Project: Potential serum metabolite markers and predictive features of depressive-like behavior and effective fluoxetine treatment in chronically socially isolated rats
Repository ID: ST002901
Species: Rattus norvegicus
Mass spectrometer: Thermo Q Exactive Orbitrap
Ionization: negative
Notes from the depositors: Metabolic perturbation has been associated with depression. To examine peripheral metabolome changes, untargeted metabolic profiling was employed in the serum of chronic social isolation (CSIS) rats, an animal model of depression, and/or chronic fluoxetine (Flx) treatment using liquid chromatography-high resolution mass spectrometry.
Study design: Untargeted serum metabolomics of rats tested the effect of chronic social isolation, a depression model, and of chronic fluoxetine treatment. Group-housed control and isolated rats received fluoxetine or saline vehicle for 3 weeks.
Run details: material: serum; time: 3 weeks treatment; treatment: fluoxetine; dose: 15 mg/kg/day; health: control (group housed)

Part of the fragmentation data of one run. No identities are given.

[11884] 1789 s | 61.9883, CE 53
61.988	100

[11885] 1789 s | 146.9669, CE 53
61.988	100
142.929	5
121.384	4
128.651	4
50.296	4
85.675	3
58.356	3
58.219	3
50.684	3
56.005	3

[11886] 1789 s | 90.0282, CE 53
90.029	100
54.986	18
82.828	18
80.000	15
52.442	13

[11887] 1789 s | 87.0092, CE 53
59.985	100
62.437	94
58.839	82
61.678	82

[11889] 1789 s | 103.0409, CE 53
89.879	100
60.139	77
61.196	77

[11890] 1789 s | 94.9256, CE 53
76.072	100
55.395	82

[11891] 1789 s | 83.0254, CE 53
83.026	100
66.711	37
62.882	36

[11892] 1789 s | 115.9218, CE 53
112.495	100
58.089	73
54.744	68

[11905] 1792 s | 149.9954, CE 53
76.161	100
116.202	97
130.410	94
99.134	93
86.589	86
122.257	83

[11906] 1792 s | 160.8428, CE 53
160.843	100
108.324	25
140.765	21
51.822	20
52.673	19

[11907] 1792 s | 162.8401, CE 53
162.840	100
62.460	30
92.209	29
72.185	27
152.883	26
128.303	26
96.605	26
54.829	25
121.953	24

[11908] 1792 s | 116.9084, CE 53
99.927	100
91.974	14
65.097	12
